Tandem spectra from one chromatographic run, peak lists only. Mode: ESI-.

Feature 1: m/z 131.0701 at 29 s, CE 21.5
+++, 50-100%	99.924, 113.925
++, 10-50%	85.064, 87.044, 131.070
+, 0-10%	103.105, 111.012

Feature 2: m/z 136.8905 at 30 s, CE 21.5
+++, 50-100%	136.891
+, 0-10%	83.100, 93.033, 99.031

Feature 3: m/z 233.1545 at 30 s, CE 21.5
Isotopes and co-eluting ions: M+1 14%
+++, 50-100%	233.154
+, 0-10%	83.049, 159.065, 160.909, 188.942, 226.223, 230.049

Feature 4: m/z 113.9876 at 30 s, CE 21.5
+++, 50-100%	68.994, 69.998, 97.930
++, 10-50%	113.988
+, 0-10%	61.063

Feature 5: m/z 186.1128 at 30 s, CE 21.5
+++, 50-100%	125.096, 186.113
+, 0-10%	99.924, 103.990, 142.094, 142.897, 158.892

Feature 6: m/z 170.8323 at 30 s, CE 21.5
+++, 50-100%	170.832
++, 10-50%	127.075
+, 0-10%	50.962, 59.012, 109.064, 115.920, 126.100, 126.880, 127.111, 134.894, 135.894, 136.890

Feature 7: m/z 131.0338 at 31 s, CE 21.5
+++, 50-100%	87.044, 99.924, 113.925
++, 10-50%	71.066, 85.064, 131.033
+, 0-10%	113.023

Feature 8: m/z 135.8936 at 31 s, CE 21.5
+++, 50-100%	135.893
++, 10-50%	99.925
+, 0-10%	59.029, 65.030, 71.030, 93.033

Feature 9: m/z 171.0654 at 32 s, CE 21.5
+++, 50-100%	127.075
++, 10-50%	114.933, 126.879, 127.112, 134.893, 135.894, 136.891, 171.065
+, 0-10%	97.930, 99.080, 134.864

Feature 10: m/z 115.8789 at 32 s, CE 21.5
+++, 50-100%	99.924
++, 10-50%	70.174

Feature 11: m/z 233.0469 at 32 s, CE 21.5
+++, 50-100%	233.046
+, 0-10%	83.049, 97.064, 106.932, 139.058, 139.893, 143.851, 155.136, 159.065, 186.946, 188.942, 228.100

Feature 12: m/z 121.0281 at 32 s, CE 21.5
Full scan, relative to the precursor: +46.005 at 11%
+++, 50-100%	121.028
++, 10-50%	70.866
+, 0-10%	61.601, 61.854, 71.424, 94.028, 118.575

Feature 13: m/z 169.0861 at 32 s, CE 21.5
+++, 50-100%	125.096, 134.894
++, 10-50%	169.086
+, 0-10%	71.049, 97.064, 123.080, 125.060, 132.867, 134.864, 139.879

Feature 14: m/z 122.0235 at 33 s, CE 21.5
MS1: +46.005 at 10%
+++, 50-100%	122.024
++, 10-50%	70.631, 70.635, 94.028
+, 0-10%	51.168, 63.270, 66.402, 66.766, 95.940, 105.345, 114.537

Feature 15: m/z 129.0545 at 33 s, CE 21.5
+++, 50-100%	84.984, 85.028, 99.924
++, 10-50%	101.023, 129.055

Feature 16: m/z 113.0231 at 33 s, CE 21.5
+++, 50-100%	68.994

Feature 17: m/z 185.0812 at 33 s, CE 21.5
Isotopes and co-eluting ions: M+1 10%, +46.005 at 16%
+++, 50-100%	141.091, 185.081
++, 10-50%	116.927, 123.080, 125.096, 140.867, 140.899, 156.894
+, 0-10%	167.071

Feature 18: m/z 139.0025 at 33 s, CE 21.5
+++, 50-100%	111.007, 139.002

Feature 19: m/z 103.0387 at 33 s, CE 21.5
+++, 50-100%	100.925
++, 10-50%	57.033, 70.103, 99.924, 103.039
+, 0-10%	57.917, 61.055

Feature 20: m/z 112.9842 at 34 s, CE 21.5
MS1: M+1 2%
+++, 50-100%	68.994
++, 10-50%	112.984
+, 0-10%	70.575

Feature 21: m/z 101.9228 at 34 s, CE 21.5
+++, 50-100%	99.924
++, 10-50%	101.923
+, 0-10%	83.929

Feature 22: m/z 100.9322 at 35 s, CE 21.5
+++, 50-100%	100.932
+, 0-10%	83.929

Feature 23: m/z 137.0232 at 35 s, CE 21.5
+++, 50-100%	93.033, 137.023
++, 10-50%	69.940, 94.028, 99.924

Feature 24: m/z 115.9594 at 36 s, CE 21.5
+++, 50-100%	99.924
++, 10-50%	70.001

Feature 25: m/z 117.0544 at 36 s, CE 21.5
+++, 50-100%	99.924
++, 10-50%	100.925
+, 0-10%	73.028

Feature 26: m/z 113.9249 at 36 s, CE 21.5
+++, 50-100%	113.925
++, 10-50%	68.994, 69.998, 97.930

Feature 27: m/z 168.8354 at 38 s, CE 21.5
+++, 50-100%	125.096, 168.835
++, 10-50%	125.059
+, 0-10%	89.029, 134.893

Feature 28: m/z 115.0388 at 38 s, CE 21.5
+++, 50-100%	99.924
+, 0-10%	68.994, 97.930, 115.039

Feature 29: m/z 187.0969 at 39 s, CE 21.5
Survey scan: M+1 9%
+++, 50-100%	187.097
++, 10-50%	125.096
+, 0-10%	52.924, 57.974, 97.930, 98.938, 99.924, 113.925, 114.043, 116.927, 126.099, 142.897, 143.070, 143.107, 143.898, 158.892, 159.893, 169.086

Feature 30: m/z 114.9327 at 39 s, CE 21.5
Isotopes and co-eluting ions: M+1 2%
+++, 50-100%	99.924, 114.933
+, 0-10%	59.012, 68.981, 68.994, 71.049, 97.930

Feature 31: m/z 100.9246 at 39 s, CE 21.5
+++, 50-100%	100.925
+, 0-10%	69.993

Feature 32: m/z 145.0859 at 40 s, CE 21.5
+++, 50-100%	115.919
++, 10-50%	100.932, 116.919
+, 0-10%	83.049, 99.924, 101.059, 101.932, 116.927, 132.922, 145.086

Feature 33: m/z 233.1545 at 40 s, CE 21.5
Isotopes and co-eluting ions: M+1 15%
+++, 50-100%	233.154
+, 0-10%	78.052, 83.049, 117.138, 121.851, 139.894, 159.065, 188.943

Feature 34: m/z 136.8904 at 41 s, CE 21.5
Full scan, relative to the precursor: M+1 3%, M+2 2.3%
+++, 50-100%	136.891
+, 0-10%	93.033, 99.924, 108.136, 128.144

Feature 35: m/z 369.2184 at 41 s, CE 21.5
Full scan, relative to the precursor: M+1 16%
+++, 50-100%	70.946, 70.950, 295.182
++, 10-50%	61.965, 84.879, 105.993

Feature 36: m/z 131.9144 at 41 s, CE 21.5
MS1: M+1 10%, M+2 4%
+++, 50-100%	115.919
++, 10-50%	99.924
+, 0-10%	100.926, 100.932

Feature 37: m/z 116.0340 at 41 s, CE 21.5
+++, 50-100%	99.924
+, 0-10%	100.924

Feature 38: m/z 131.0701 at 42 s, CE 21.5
+++, 50-100%	87.044, 99.924, 113.925
++, 10-50%	71.102, 85.064, 131.070
+, 0-10%	86.007, 113.023

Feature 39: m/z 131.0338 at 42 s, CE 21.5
+++, 50-100%	87.044, 113.925
++, 10-50%	71.066, 85.065, 99.924, 131.034
+, 0-10%	52.076, 57.033, 69.033, 113.023

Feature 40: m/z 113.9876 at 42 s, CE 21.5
+++, 50-100%	68.994, 69.998, 97.930
++, 10-50%	113.988

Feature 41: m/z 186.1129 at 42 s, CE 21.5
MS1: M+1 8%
+++, 50-100%	125.096, 186.113
+, 0-10%	57.974, 87.971, 97.065, 99.925, 139.889, 142.094, 142.897, 142.913, 158.892, 169.085, 172.785

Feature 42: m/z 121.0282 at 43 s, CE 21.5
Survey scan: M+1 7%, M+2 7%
+++, 50-100%	121.028
++, 10-50%	94.028
+, 0-10%	71.034, 106.107

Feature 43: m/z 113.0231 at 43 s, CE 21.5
+++, 50-100%	68.994

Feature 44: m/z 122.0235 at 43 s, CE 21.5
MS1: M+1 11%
+++, 50-100%	122.024
++, 10-50%	94.028
+, 0-10%	60.907, 71.891

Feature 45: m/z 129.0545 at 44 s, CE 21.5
+++, 50-100%	84.984, 85.028, 99.924, 129.054
++, 10-50%	85.063, 101.023

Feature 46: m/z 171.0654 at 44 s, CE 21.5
+++, 50-100%	127.075
++, 10-50%	97.930, 109.064, 111.080, 126.879, 127.112, 134.893, 135.893, 136.891, 171.065
+, 0-10%	129.907

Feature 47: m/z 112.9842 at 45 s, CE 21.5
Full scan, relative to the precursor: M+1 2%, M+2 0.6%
+++, 50-100%	68.994
+, 0-10%	70.574, 112.984

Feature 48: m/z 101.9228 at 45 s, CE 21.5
+++, 50-100%	99.924
++, 10-50%	101.923

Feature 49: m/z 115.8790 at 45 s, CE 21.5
+++, 50-100%	99.924
+, 0-10%	115.879

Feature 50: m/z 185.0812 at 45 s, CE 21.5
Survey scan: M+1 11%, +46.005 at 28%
+++, 50-100%	141.091, 185.081
++, 10-50%	123.080, 125.096, 140.899, 156.894
+, 0-10%	99.924, 116.927, 117.928, 138.889, 140.867, 141.903, 157.086, 159.106

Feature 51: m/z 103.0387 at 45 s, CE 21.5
+++, 50-100%	57.033, 100.925, 103.039
++, 10-50%	95.062, 99.924
+, 0-10%	53.900

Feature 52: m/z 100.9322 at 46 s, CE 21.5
+++, 50-100%	100.932
++, 10-50%	99.924, 100.925
+, 0-10%	100.896, 100.902, 100.965, 101.024

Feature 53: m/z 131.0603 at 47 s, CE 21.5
+++, 50-100%	113.925, 131.060
++, 10-50%	87.044, 99.925
+, 0-10%	64.989, 83.882, 85.065

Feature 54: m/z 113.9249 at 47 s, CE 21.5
+++, 50-100%	113.925
++, 10-50%	68.994, 69.998, 97.930

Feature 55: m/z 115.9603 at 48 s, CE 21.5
+++, 50-100%	99.924
+, 0-10%	70.104, 115.959

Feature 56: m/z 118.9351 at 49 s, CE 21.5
+++, 50-100%	100.924, 101.922
++, 10-50%	99.924

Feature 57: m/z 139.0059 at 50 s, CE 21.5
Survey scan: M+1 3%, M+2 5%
+++, 50-100%	96.959, 139.006

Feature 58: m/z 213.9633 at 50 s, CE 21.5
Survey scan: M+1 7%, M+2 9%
+++, 50-100%	213.963
+, 0-10%	134.006, 150.001

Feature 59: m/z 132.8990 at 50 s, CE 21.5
+++, 50-100%	115.919
++, 10-50%	132.899
+, 0-10%	100.932, 116.920

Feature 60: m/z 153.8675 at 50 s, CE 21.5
+++, 50-100%	94.924, 153.867
++, 10-50%	96.921
+, 0-10%	87.868, 96.958, 111.044, 139.027

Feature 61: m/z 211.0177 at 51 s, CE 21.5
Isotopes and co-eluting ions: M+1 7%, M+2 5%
+++, 50-100%	211.018
+, 0-10%	92.927, 94.924, 131.060, 142.998

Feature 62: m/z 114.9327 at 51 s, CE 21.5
+++, 50-100%	99.924, 114.933
+, 0-10%	52.984, 59.012, 68.994, 71.012, 71.049, 97.930

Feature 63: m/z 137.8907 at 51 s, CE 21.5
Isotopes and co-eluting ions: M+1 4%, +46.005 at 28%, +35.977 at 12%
+++, 50-100%	96.959
++, 10-50%	137.891
+, 0-10%	93.033, 94.036

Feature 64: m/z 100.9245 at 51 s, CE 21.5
+++, 50-100%	100.932
++, 10-50%	99.924, 100.925
+, 0-10%	100.902, 101.023

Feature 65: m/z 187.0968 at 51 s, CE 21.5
+++, 50-100%	187.097
++, 10-50%	102.955, 125.096, 143.049
+, 0-10%	59.012, 71.076, 110.898, 110.974, 112.895, 119.946, 125.059, 126.099, 129.054, 140.886, 143.070, 143.107, 144.052, 169.086

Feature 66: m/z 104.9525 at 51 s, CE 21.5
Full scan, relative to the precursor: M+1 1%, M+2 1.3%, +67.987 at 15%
+++, 50-100%	76.957, 104.952
+, 0-10%	77.078, 87.001

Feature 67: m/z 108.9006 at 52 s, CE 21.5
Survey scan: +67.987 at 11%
+++, 50-100%	108.901
+, 0-10%	70.052, 70.057, 89.122

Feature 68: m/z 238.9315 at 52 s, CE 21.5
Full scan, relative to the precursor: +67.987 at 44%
+++, 50-100%	102.955
+, 0-10%	94.924, 96.921, 112.984, 170.943

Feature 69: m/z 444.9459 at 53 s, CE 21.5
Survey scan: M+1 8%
+++, 50-100%	444.946
+, 0-10%	118.993

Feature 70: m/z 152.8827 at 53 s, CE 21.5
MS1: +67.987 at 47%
+++, 50-100%	92.927, 94.924
+, 0-10%	96.959, 109.065

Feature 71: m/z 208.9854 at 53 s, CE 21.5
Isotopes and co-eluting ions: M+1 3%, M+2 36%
+++, 50-100%	92.927
++, 10-50%	142.997, 208.985
+, 0-10%	111.007, 112.987, 141.002, 150.886, 163.020, 165.091, 173.008, 173.081

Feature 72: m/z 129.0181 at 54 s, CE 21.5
+++, 50-100%	57.033, 61.987, 67.017, 85.028, 129.018
++, 10-50%	77.925

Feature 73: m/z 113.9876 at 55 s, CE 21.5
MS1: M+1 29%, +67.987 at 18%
+++, 50-100%	68.994, 69.998
++, 10-50%	70.036, 71.012, 71.049, 75.889, 97.930, 113.988
+, 0-10%	59.012

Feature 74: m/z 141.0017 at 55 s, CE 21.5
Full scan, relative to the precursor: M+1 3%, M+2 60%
+++, 50-100%	98.954, 141.001
++, 10-50%	98.963
+, 0-10%	69.947, 69.951, 80.915, 81.952, 96.959, 112.922

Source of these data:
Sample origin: Solanum lycopersicum
Acquired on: Thermo Q Exactive Plus Orbitrap
Strain: Moneymaker
Method: C30 reversed phase, negative mode
Material: roots
Treatment: control (no waterlogging)
Extract: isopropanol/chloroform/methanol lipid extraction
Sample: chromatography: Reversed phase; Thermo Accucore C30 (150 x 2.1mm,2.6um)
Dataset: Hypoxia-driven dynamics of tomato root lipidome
